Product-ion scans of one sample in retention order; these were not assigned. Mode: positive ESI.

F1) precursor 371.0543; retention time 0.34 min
317.0403 100
268.2568 38
297.2405 33
271.0404 29
195.0298 23
337.0024 21
213.0338 16
274.1796 13
354.3578 13
280.2168 11
116.9615 11
354.1746 10
317.0605 10
293.0045 9
59.0580 8
354.0722 8
280.2356 7
266.9865 7

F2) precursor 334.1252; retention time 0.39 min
136.9394 100
235.9205 75
137.9439 56
234.9145 40
251.9750 8
191.9814 6
258.1161 5
200.0673 5
71.0523 4
193.9943 3
284.1138 2
273.9836 2
114.9012 2
112.8970 2
131.0729 2

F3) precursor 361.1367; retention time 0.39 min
230.0780 100
258.0733 79
361.1364 56
114.8930 54
188.0321 49
278.9016 42
160.0370 18
112.8957 15
216.0631 12
86.0610 11
262.9249 11
262.7608 11
198.0527 8
145.0253 6
136.9389 4
278.9536 4
98.9195 4
162.0531 3

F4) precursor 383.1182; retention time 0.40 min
136.9403 100
300.9477 77
218.9439 63
284.9733 46
202.9684 33
112.8960 17
383.1202 15
284.8063 14
120.9668 11

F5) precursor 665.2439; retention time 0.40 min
665.2473 100
647.2369 71
292.8755 57
566.9541 50
315.1343 43
529.2067 35
234.9171 35
136.9395 32
218.9409 32
333.1068 30
443.1453 27
294.8732 26
112.8957 26
414.9043 24
566.7673 24
605.2467 24
138.9381 23
300.9471 23

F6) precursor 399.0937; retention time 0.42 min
136.9408 100
218.9434 56
300.9470 55
316.9208 35
234.9169 18
399.0943 7
202.9692 3

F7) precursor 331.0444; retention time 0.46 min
331.0461 100
270.9498 61
287.0568 42
269.0437 21
225.0538 20
207.0420 15
251.0317 15
181.0674 9
243.0638 6
136.9388 6
183.0450 5
232.9888 4
271.0287 4
227.0337 4
56.9666 3
166.9516 3
127.9979 3
142.0208 3

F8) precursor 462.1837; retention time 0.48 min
258.0744 100
230.0798 97
462.1847 82
188.0321 35
216.0625 12
345.1074 12
160.0375 9
444.1667 8
187.1078 7
423.9327 4
98.0607 4
345.1335 4
198.0518 3
162.0471 3
136.9409 3
188.0523 2
87.0441 2

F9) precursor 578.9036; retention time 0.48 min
578.9016 100
316.9248 87
480.9176 84
414.9006 68
218.9466 64
300.9520 54
136.9384 35
398.9061 31
234.9270 22
518.8413 22
234.9204 15
398.9286 14
332.8994 13
136.9524 13
138.9388 11
422.9163 10
300.9307 6
112.8975 3

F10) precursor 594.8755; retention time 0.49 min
316.9193 100
218.9446 54
594.8766 54
468.8976 46
234.9188 45
332.8951 45
136.9402 44
496.8902 39
496.9157 37
398.9208 19
340.8999 17
178.8742 13
176.8799 12
300.9434 12
114.8950 11
534.7881 11
112.8953 10
414.8948 10

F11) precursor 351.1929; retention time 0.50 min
351.1906 100
334.1284 24
200.0723 13
307.0370 13
253.1140 11
258.1132 9
71.0508 8
252.9145 7
293.1729 5
136.9413 4
334.1151 4
317.0651 4
288.1956 4
253.1844 4
133.0649 3
317.0488 3
269.0311 2
112.8944 2

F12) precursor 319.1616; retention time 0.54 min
319.1632 100
71.0509 18
200.0668 16
258.1140 12
259.1150 11
228.1028 8
226.0861 7
260.1246 7
244.0922 6
87.0821 4
185.0501 3
130.0649 2
180.0627 2
131.0755 2
242.0832 2
242.0949 2
218.9514 2
302.1366 2

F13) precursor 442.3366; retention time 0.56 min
425.3076 100
442.3343 84
175.1347 23
59.0525 16
425.3480 12
291.2141 12
117.0889 8
233.1669 8
405.9683 7
405.9468 6
233.1803 6
407.2618 4
407.3145 3
389.3058 3
349.2576 3
425.2738 2
99.0827 2

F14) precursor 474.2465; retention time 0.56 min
474.2467 100
88.0764 27
414.2067 20
387.1849 11
267.1269 4
105.0689 3
403.3196 3
413.9584 2
70.0670 2
411.9648 1
439.3315 1
97.0742 1
385.3008 1
376.2732 1
432.2239 1
416.2195 1
121.0655 1
59.0638 1

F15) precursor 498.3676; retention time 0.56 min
416.2144 100
414.2149 23
481.3453 22
463.3377 17
445.3397 13
398.2457 12
372.9612 10
414.2312 10
436.2048 6
115.0770 5
438.2583 5
279.2485 4
349.2444 4
257.1851 4
445.3127 4
427.3173 4
419.9392 4
353.2397 3

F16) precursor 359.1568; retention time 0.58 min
228.0997 100
260.1289 96
300.1245 29
200.0676 21
257.1156 14
71.0501 13
238.9997 13
342.1067 12
212.0650 12
359.1525 11
252.8348 9
256.9651 9
313.0005 9
257.9667 7
298.9478 7
298.9974 7
261.0661 7
185.0576 6

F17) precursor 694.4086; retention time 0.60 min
694.4115 100
376.2609 40
319.1612 35
579.5377 16
258.1089 5
260.1190 4
425.1375 3
71.0512 2
676.1418 2
634.1816 2
398.2464 2
228.1047 2
409.1604 2
426.1405 1
426.1726 1
200.0640 1
377.2631 1
209.1458 1

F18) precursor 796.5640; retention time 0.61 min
421.3170 100
376.2588 41
796.5671 12
414.2150 5
398.2431 4
410.1604 3
409.1702 2

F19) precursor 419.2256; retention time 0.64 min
59.0627 100
419.2251 84
260.1228 16
228.0977 14
359.1584 5
337.1015 4
402.2008 4
71.0503 3
361.1768 3
300.1285 3
402.1771 3
258.1071 3
401.3214 2
195.0393 2

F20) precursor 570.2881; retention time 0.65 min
195.0363 100
570.2874 78
116.9677 11
134.9803 3
376.2672 2
553.4149 2

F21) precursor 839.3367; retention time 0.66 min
453.1659 100
464.3330 51
463.3201 47
425.1359 35
376.2634 12
377.2576 6
839.3284 5
425.1645 3
393.2859 3
377.2732 2

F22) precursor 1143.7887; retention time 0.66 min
393.2860 100
768.5374 79
376.2589 56
751.5118 29
1143.7916 19

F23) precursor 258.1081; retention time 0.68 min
217.0171 100
258.1107 62
181.0889 24
98.9758 23
71.0517 23
223.0671 16
207.0340 16
226.1758 14
157.0146 13
223.1686 11
226.0768 10
217.0400 9
200.0717 9
241.1823 8
151.1158 6
223.0889 6
208.1716 6
95.0865 6

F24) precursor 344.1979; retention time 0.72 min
327.0779 100
85.0301 18
327.1979 16
153.0734 12
286.1405 11
344.2014 11
59.0628 9
215.0198 8
183.1798 7
251.0491 6
309.2537 6
152.0599 6
291.2371 5
133.0835 5
240.2294 4
233.0370 4
241.2354 3
115.0528 3

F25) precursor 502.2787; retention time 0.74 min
502.2808 100
88.0772 20
415.2144 15
119.0865 10
405.9554 3
485.3866 3
281.1445 3
135.0777 2
467.3577 2
279.2298 2
431.3579 2
449.3528 2
467.3763 2
449.2511 1
449.2723 1
485.3104 1
268.1531 1
235.1810 1

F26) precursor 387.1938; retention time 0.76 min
331.1311 100
387.1922 89
175.0156 39
275.0676 11
370.1803 7
231.0765 6
314.1197 5
105.0714 4
227.0461 3
370.2063 2

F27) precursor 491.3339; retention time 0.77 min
257.1621 100
491.3381 35
431.1406 5
409.1713 4
431.2524 4
431.3168 3
195.0347 3
235.1823 3
376.2592 3
368.9851 3
387.0093 2

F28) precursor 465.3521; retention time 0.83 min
448.2089 100
465.3504 27
354.1900 11
429.3346 10
447.3429 9
165.0312 6
404.9850 6
392.1476 6
195.0357 6
405.2318 6
411.3209 5
59.0632 5
378.2634 5
361.2420 5
298.1259 4
387.3246 3
385.2939 3
353.1828 3

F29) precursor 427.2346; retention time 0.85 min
427.2372 100
59.0622 42
232.9931 3
410.2190 3
391.3130 2
344.9939 1
391.3311 1

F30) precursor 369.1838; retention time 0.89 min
313.1246 100
369.1839 90
257.0617 13
313.1538 12
83.0528 11
326.9809 7
175.0170 7
257.3183 6
309.1584 5
227.0527 5
257.0286 3
257.0453 3

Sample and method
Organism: Homo sapiens
Method: QTOF positive mode
Time: about 3 weeks, before tenth ECT
Material: blood plasma
Clinical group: treatment-resistant depression
Treatment: electroconvulsive therapy
Dataset: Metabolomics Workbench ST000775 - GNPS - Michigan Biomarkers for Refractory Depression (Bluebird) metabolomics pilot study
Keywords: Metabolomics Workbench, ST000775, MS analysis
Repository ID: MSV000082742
